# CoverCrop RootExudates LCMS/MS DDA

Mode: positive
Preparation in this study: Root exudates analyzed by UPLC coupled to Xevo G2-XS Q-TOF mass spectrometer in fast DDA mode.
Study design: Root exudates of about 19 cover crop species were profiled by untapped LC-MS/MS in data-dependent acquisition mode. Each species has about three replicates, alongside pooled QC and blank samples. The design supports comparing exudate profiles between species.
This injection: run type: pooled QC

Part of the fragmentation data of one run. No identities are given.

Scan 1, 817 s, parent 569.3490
above 50% of base peak: 177.1202 / 183.1809 / 221.1351 / 288.1837 / 371.2197 / 433.4660 / 434.0297 | 10-50%: 89.0613 / 101.0676 / 133.0858 / 177.1122 / 265.1648 / 285.2851 / 291.2361 / 321.0620 / 327.2093 / 331.2122 / 511.3344

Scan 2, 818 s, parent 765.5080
above 50% of base peak: 117.0906 / 748.6888 | 10-50%: 161.1503 / 233.1664 / 255.2292 / 283.1562 / 343.1540 / 407.3133 / 408.2833 / 443.3399 / 453.4529 / 480.7921 / 532.2619 / 534.1435 / 564.1601 / 597.3295 / 702.5503 / 750.4625

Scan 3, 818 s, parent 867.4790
above 50% of base peak: 867.4749 | below 10%: 215.1880 / 256.1593 / 270.7141 / 274.1045 / 316.2915 / 409.1700 / 481.4536 / 552.9663 / 590.9684 / 623.6215 / 652.4612 / 762.5090 / 821.5066 / 850.5178 / 851.9448 / 852.0221 / 865.1622

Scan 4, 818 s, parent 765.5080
above 50% of base peak: 765.5098 | below 10%: 117.0950 / 118.0960 / 145.1032 / 233.1748 / 266.1740 / 291.2241 / 327.3131 / 331.2551 / 333.2162 / 383.1822 / 418.2719 / 432.7357 / 592.3830 / 593.2484 / 693.5620 / 695.1668 / 703.5479

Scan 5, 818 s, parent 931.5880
above 50% of base peak: 931.5777 | below 10%: 113.0620 / 115.0715 / 219.1280 / 390.2593 / 455.5034 / 503.3026 / 583.3787 / 587.7313 / 621.9373 / 757.5170 / 788.2844 / 811.5095 / 848.7158 / 868.5758 / 887.6028 / 892.3128 / 915.5529

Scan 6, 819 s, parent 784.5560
above 50% of base peak: 117.0898 / 117.0969 / 157.1005 / 186.1370 / 244.1720 / 479.3421 | 10-50%: 159.1243 / 175.1268 / 176.1318 / 177.1200 / 215.1576 / 233.1763 / 234.1917 / 273.1925 / 409.7825 / 463.2906 / 616.8561 / 679.4584

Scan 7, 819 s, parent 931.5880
above 50% of base peak: 931.5759 | below 10%: 176.1105 / 237.1429 / 340.2212 / 442.3301 / 581.4168 / 583.6497 / 584.4227 / 647.4662 / 676.4053 / 686.9517 / 748.0219 / 833.6021 / 848.9332 / 896.8373

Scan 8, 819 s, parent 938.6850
above 50% of base peak: 938.6783 | 10-50%: 415.3049 | below 10%: 89.0611 / 145.0473 / 145.0552 / 153.1363 / 318.2706 / 327.2918 / 332.2907 / 345.3138 / 369.2621 / 387.2692 / 388.2778 / 397.2995 / 415.3357 / 416.3173 / 429.2148 / 551.5110

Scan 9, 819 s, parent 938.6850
above 50% of base peak: 938.6783 | 10-50%: 397.3112 / 415.3047 | below 10%: 127.0420 / 145.0572 / 233.1091 / 285.2436 / 299.2619 / 345.3054 / 369.2728 / 388.2805 / 397.2920 / 415.3254 / 416.3134 / 552.5183 / 678.5392 / 846.4623 / 873.2866

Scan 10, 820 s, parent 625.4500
above 50% of base peak: 100.1152 / 156.1942 / 423.4073 / 601.2357 | 10-50%: 171.9204 / 204.0851 / 210.2015 / 280.2619 / 280.2711 / 313.2844 / 363.2797 / 368.2886 / 393.2292 / 478.1945 / 497.4015 / 510.4990 / 549.3090 / 614.5735

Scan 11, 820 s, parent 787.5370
above 50% of base peak: 787.5417 | below 10%: 177.1399 / 195.1335 / 242.1738 / 279.1617 / 432.2455 / 446.3547 / 447.2171 / 476.2501 / 479.7496 / 503.6101 / 561.4236 / 582.4314 / 617.5496 / 697.0273 / 722.1496 / 725.6085 / 770.5753

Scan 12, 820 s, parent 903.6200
above 50% of base peak: 903.6122 | 10-50%: 628.9221 | below 10%: 100.1119 / 282.1122 / 299.2596 / 313.2818 / 431.9334 / 441.1685 / 567.4161 / 610.3292 / 686.9446 / 877.5881 / 886.6157

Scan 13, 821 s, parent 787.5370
above 50% of base peak: 787.5439 | below 10%: 115.0755 / 135.0897 / 165.0978 / 175.1449 / 221.1595 / 266.0329 / 334.7332 / 348.2565 / 387.3233 / 390.2885 / 407.3033 / 416.6994 / 429.8177 / 599.4966 / 602.0335 / 607.4075 / 769.3364

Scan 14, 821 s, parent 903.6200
above 50% of base peak: 903.6221 | below 10%: 111.0744 / 113.0642 / 177.0590 / 299.2152 / 631.3527 / 699.4320 / 801.9017 / 810.3942 / 823.7956 / 825.5433 / 863.5560 / 886.5973 / 888.6925

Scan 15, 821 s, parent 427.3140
above 50% of base peak: 71.0869 / 215.0928 / 427.3097 | 10-50%: 83.0495 / 121.1010 / 136.1148 / 149.1059 / 189.0998 / 201.1151 / 227.9844 / 377.3156 / 386.3428 / 410.2832

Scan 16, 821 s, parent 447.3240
above 50% of base peak: 149.0213 / 149.0295 | 10-50%: 150.0241 / 207.0293 / 343.0261 | below 10%: 95.0911 / 97.0975 / 148.0680 / 150.0332 / 191.0999 / 207.0397 / 208.0458 / 223.0609 / 341.0385 / 345.0096 / 367.3470 / 430.2493 / 447.3264

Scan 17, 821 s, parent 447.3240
above 50% of base peak: 149.0238 | 10-50%: 147.0671 / 207.0327 / 223.0659 / 341.0225 | below 10%: 139.0736 / 147.0565 / 150.0285 / 163.0610 / 167.0286 / 167.0419 / 207.0459 / 223.0588 / 326.9927 / 343.0322 / 343.1823 / 344.0063 / 429.0887

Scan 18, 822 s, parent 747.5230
above 50% of base peak: 175.1296 / 207.1280 / 207.1515 / 217.1490 | 10-50%: 81.0305 / 87.0436 / 100.1155 / 101.0674 / 178.1046 / 275.2066 / 305.2899 / 333.2328 / 335.2720 / 375.1902 / 474.2960 / 475.3166 / 713.7232 / 737.4769

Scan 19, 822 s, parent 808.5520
above 50% of base peak: 808.5529 | below 10%: 175.1362 / 276.1168 / 319.9430 / 387.1514 / 458.2350 / 545.0670 / 594.3693 / 601.3635 / 604.4463 / 652.6342 / 665.5374 / 766.0155 / 781.4615

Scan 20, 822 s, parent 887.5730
above 50% of base peak: 887.5761 | below 10%: 69.0494 / 214.2576 / 263.2758 / 299.2058 / 310.1838 / 441.2968 / 487.4555 / 622.3211 / 634.6479 / 805.9880 / 816.8849 / 839.5257 / 842.8088 / 870.3014 / 870.6353

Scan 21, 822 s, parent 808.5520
above 50% of base peak: 808.5522 | 10-50%: 297.1412 | below 10%: 117.0905 / 175.1301 / 179.1807 / 283.2038 / 325.2694 / 404.2347 / 421.2243 / 446.3152 / 465.4806 / 641.0024 / 664.2753 / 665.4744 / 727.0131 / 762.6047 / 794.0186 / 803.8615

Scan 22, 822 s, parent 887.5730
above 50% of base peak: 261.1861 / 350.1468 / 615.5220 / 660.2267 / 694.0843 / 766.1147 / 771.7413 / 799.4670 / 806.9563 / 824.6031 / 825.5389 | 10-50%: 278.1139 / 464.2805 / 599.9091 / 617.5140 / 681.2099 / 722.4265 / 841.8133

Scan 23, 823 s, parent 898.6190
above 50% of base peak: 853.5574 / 854.5648 | 10-50%: 825.5436 / 825.5764 / 826.5695 / 898.6068 | below 10%: 214.1459 / 282.2193 / 399.2901 / 521.3666 / 612.4341 / 613.4265 / 640.4256 / 712.4821 / 740.4788 / 807.5365 / 855.5811 / 898.6295

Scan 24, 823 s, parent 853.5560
above 50% of base peak: 825.5684 | 10-50%: 399.2894 / 427.2899 / 612.4238 / 740.4838 / 807.5684 / 808.5710 / 826.5601 / 853.5543 | below 10%: 214.1450 / 353.2295 / 400.3094 / 427.2649 / 613.4351 / 640.4260 / 641.4175 / 740.4508 / 741.4878

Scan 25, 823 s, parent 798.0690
above 50% of base peak: 215.1453 / 224.1718 / 233.1822 / 273.1841 / 337.2903 | 10-50%: 59.0514 / 113.0580 / 186.1134 / 215.1751 / 302.2086 / 310.2290 / 474.3603 / 481.7464 / 538.4872 / 580.5485 / 625.0260 / 636.6157 / 707.6152

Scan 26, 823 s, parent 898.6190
above 50% of base peak: 825.5615 / 853.5562 | 10-50%: 826.5624 / 854.5508 / 854.5798 / 898.6113 | below 10%: 194.1230 / 427.2721 / 427.2915 / 594.4172 / 612.4199 / 622.4149 / 640.4269 / 641.4286 / 740.4614 / 741.4783 / 807.5642 / 855.5759

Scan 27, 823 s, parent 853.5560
above 50% of base peak: 825.5608 | 10-50%: 399.2877 / 427.2873 / 612.4230 / 613.4351 / 640.4183 / 740.4768 / 741.4852 / 807.5497 / 826.5647 / 853.5513 | below 10%: 214.1425 / 381.2687 / 381.2899 / 409.2644 / 427.2710 / 641.4286 / 740.5037

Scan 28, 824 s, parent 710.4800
above 50% of base peak: 609.3765 / 647.4262 / 665.4380 | 10-50%: 553.2987 / 610.3889 / 648.4279 / 648.4503 / 665.4113 / 666.4359 / 710.4904 | below 10%: 292.1941 / 327.0886 / 462.2784 / 591.3625 / 591.3859 / 592.3886 / 649.4232 / 693.4006

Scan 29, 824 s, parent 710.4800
above 50% of base peak: 647.4202 / 665.4340 | 10-50%: 555.3306 / 591.3726 / 609.3717 / 609.3914 / 610.3681 / 648.4140 / 648.4382 / 666.4268 / 666.4441 / 710.4779 | below 10%: 236.1669 / 319.0901 / 438.2344 / 585.3693 / 592.3501 / 610.3998

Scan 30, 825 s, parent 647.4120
above 50% of base peak: 647.4059 | 10-50%: 145.1047 / 165.0677 / 317.1984 | below 10%: 175.1351 / 253.2915 / 276.2274 / 294.1640 / 303.2026 / 347.1844 / 353.3325 / 479.2285 / 603.5110 / 607.9908 / 611.5020 / 635.1353

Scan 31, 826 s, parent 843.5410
above 50% of base peak: 843.5452 | below 10%: 100.1106 / 133.0965 / 175.1250 / 292.2100 / 301.2738 / 396.3476 / 415.0352 / 425.3440 / 475.2863 / 547.3622 / 554.3588 / 644.9484 / 653.6584 / 716.4736 / 797.7760 / 826.5968 / 840.6126

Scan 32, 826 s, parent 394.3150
above 50% of base peak: 123.1216 / 163.1440 / 269.1470 / 312.3264 / 312.3369 / 313.3259 | 10-50%: 89.0575 / 95.0837 / 112.0829 / 133.0861 / 147.0048 / 147.0792 / 211.1280 / 221.0805 / 231.1762 / 280.9326 / 293.9313 / 365.2881

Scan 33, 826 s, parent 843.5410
above 50% of base peak: 843.5447 | below 10%: 215.1180 / 254.1114 / 258.2495 / 302.6898 / 380.2342 / 389.3096 / 497.2751 / 569.3358 / 600.3153 / 708.1147 / 726.5455 / 753.5196 / 803.0049

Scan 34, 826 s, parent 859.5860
above 50% of base peak: 859.5898 | below 10%: 101.1181 / 157.1146 / 169.1933 / 175.1349 / 290.7180 / 294.2103 / 425.1864 / 441.3091 / 643.0090 / 682.4042 / 741.5887 / 743.0677 / 758.6397 / 795.5359 / 838.2554 / 841.5106 / 843.8520

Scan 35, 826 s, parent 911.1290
above 50% of base peak: 911.1328 | below 10%: 145.1131 / 221.2350 / 300.2579 / 314.2778 / 331.2854 / 342.3032 / 401.2924 / 416.3166 / 551.5188 / 552.2964 / 552.5185 / 729.9711 / 756.6013 / 875.7473 / 879.5062 / 904.3780

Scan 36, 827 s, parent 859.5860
above 50% of base peak: 231.1574 / 291.2165 / 299.1365 / 313.2048 / 357.7796 / 608.0137 / 733.5166 / 787.0469 / 824.0623 / 843.5662 / 844.4892 | 10-50%: 273.1861 / 559.3976 / 586.8902 / 624.8391 / 726.5368 / 816.0400 / 818.9763

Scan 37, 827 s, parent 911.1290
above 50% of base peak: 911.1235 | 10-50%: 351.2568 | below 10%: 299.2697 / 312.2702 / 314.2757 / 327.2886 / 335.2224 / 350.2315 / 383.2832 / 387.2830 / 477.9362 / 494.4399 / 590.4030 / 614.3500 / 623.3713 / 711.7737 / 850.2466 / 898.3142

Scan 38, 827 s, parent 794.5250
above 50% of base peak: 794.5283 | below 10%: 165.0611 / 173.1260 / 175.1392 / 262.2025 / 273.2089 / 299.1221 / 300.2512 / 343.2668 / 349.2534 / 432.2318 / 526.2336 / 550.5098 / 564.7335 / 662.5653 / 688.0778 / 717.5250 / 758.5782

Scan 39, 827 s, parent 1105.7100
above 50% of base peak: 1105.6967 | below 10%: 527.2289 / 616.0350 / 685.3724 / 727.9020 / 768.6247 / 781.5978 / 786.5492 / 912.1218 / 926.7362 / 932.6400 / 1023.9395 / 1085.9410 / 1091.7476

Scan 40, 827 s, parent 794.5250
above 50% of base peak: 794.5308 | below 10%: 117.0885 / 124.0906 / 132.0839 / 175.1316 / 271.1902 / 291.2131 / 299.1345 / 299.7285 / 407.3130 / 431.2005 / 447.3013 / 520.6310 / 525.2199 / 575.2722 / 652.4218 / 759.5624 / 783.4189

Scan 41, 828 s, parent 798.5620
above 50% of base peak: 101.0628 / 203.1373 / 354.3457 / 418.7924 / 445.2861 / 564.3804 / 635.6133 | 10-50%: 133.0913 / 186.1234 / 447.3052 / 485.4622 / 507.3677 / 644.6838 / 650.7888 / 696.4975 / 776.5426 / 778.5399 / 780.6429

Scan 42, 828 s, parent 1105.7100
above 50% of base peak: 1105.7163 | below 10%: 297.1362 / 347.2120 / 631.2781 / 656.1782 / 664.9312 / 926.5413 / 1025.6753

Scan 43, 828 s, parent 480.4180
above 50% of base peak: 210.1491 | 10-50%: 100.1145 / 111.0457 / 128.0718 / 182.1581 / 210.1610 | below 10%: 99.0780 / 100.0748 / 100.0804 / 100.1074 / 110.0634 / 111.0378 / 171.0032 / 182.1449 / 183.1576 / 211.1583 / 338.3612 / 463.4846

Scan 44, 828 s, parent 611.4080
above 50% of base peak: 102.0705 / 115.0795 / 124.0864 / 158.9158 / 219.1428 / 313.2687 / 342.0441 / 470.3424 / 472.3906 / 500.2803 / 523.3419 / 531.3544 / 552.4799 / 565.4146 / 600.3567

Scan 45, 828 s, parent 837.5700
above 50% of base peak: 837.5746 | below 10%: 115.0771 / 117.1035 / 161.0815 / 175.1351 / 288.1685 / 295.1094 / 343.1609 / 349.2690 / 356.0684 / 503.0631 / 537.5040 / 569.2909 / 608.1427 / 706.6436 / 717.5822 / 735.1530 / 821.4649

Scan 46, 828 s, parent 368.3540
above 50% of base peak: 81.0695 / 107.0837 / 130.1537 / 130.1671 / 139.1167 / 228.2662 / 256.1757 / 287.2178 / 295.1907 / 312.3263

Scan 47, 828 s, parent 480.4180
above 50% of base peak: 210.1486 | 10-50%: 111.0463 / 128.0694 / 128.0762 / 211.1555 | below 10%: 85.1070 / 87.0456 / 100.0721 / 100.0780 / 100.0862 / 100.1104 / 100.1198 / 110.0555 / 164.1528 / 182.1531 / 211.1638 / 379.1303 / 394.3745

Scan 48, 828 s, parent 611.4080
above 50% of base peak: 139.1066 / 157.1266 / 183.0019 / 207.0210 / 261.2303 / 356.0696 / 388.2331 / 423.2024 / 426.1826 / 427.3307 / 473.3851 / 490.0277 / 495.3821 / 548.5201 / 567.7180 / 576.5773 / 594.3566

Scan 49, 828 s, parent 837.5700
above 50% of base peak: 837.5577 | 10-50%: 157.1148 | below 10%: 96.9253 / 121.0683 / 123.0773 / 137.1027 / 363.2106 / 428.1827 / 467.3742 / 522.0182 / 524.3283 / 529.4259 / 534.9147 / 598.4126 / 748.4135 / 814.1143 / 816.8690 / 823.6530

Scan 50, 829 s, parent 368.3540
above 50% of base peak: 74.0990 / 97.1006 / 108.0186 / 131.1660 / 153.1152 / 160.1188 / 161.0911 / 163.1146 / 191.1149 / 197.1369 / 309.2524 / 312.3109 / 326.2134 / 326.9562 / 327.9324

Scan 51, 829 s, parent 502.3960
above 50% of base peak: 295.1713 | 10-50%: 135.0797 / 167.0620 / 217.2012 / 405.9109 | below 10%: 87.9770 / 167.0553 / 206.0808 / 296.1794 / 303.0782 / 317.2157 / 401.2304 / 416.0366 / 425.3495 / 439.2002 / 462.3789 / 484.3497

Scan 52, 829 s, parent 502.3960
above 50% of base peak: 277.1693 / 295.1864 | 10-50%: 133.1050 / 135.0786 / 147.0673 / 201.0083 / 258.2353 / 289.1878 / 290.2499 / 295.1729 / 297.2437 / 317.0949 / 320.1479 / 331.1625 / 335.0558 / 352.2731 / 391.1876 / 461.3855

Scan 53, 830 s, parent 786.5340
above 50% of base peak: 786.5410 | below 10%: 115.0779 / 117.9642 / 175.1393 / 216.1470 / 219.0579 / 232.0875 / 236.1544 / 287.1360 / 313.1973 / 345.2486 / 349.2737 / 467.4073 / 505.5236 / 531.4223 / 576.6416 / 663.4699

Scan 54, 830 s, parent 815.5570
above 50% of base peak: 815.5587 | below 10%: 260.2182 / 265.1768 / 317.6728 / 451.2070 / 538.5966 / 545.3665 / 554.2539 / 560.7490 / 578.9938 / 580.3903 / 650.8160 / 663.5194 / 686.1054 / 705.8070 / 752.5182 / 769.4657 / 800.1827

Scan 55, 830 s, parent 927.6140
above 50% of base peak: 359.2389 / 426.2694 / 455.0938 / 870.8380 | 10-50%: 175.1276 / 175.1387 / 193.1339 / 273.2615 / 291.2177 / 295.8682 / 349.2608 / 357.7759 / 371.0960 / 444.8324 / 593.4400 / 613.8934 / 788.5615 / 864.6559

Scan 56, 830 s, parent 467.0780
above 50% of base peak: 89.0635 / 133.0863 / 299.8997 / 421.2480 | 10-50%: 128.1084 / 146.0734 / 177.1112 / 199.0755 / 226.2185 / 240.2363 / 283.1707 / 381.2057 / 426.3935 / 430.4137

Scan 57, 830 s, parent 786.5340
above 50% of base peak: 786.5249 / 786.5453 | below 10%: 101.0580 / 115.0760 / 394.3262 / 418.3392 / 454.0040 / 458.8825 / 467.3482 / 529.4220 / 541.3304 / 562.6841 / 589.4057 / 608.3964 / 609.4718 / 663.4421 / 703.5734 / 706.5028

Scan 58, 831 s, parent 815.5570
above 50% of base peak: 815.5571 | below 10%: 117.0932 / 118.1012 / 175.9580 / 292.2228 / 382.1035 / 384.9122 / 440.3008 / 446.4178 / 582.3295 / 640.5051 / 651.1857 / 681.8425 / 691.4811 / 735.5253 / 746.4442 / 799.6315 / 801.2194

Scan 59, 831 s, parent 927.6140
above 50% of base peak: 927.6032 | below 10%: 81.0120 / 100.1098 / 118.0987 / 123.0757 / 175.1312 / 214.1297 / 233.1781 / 418.0549 / 528.3710 / 556.2321 / 590.1437 / 599.5391 / 631.5003 / 799.0746 / 834.5790 / 887.8132 / 919.0775

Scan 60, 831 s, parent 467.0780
above 50% of base peak: 133.0866 | 10-50%: 81.0711 / 89.0584 / 195.1300 / 229.1411 / 346.0557 / 385.1864 / 404.2701 / 426.2911 / 440.2158
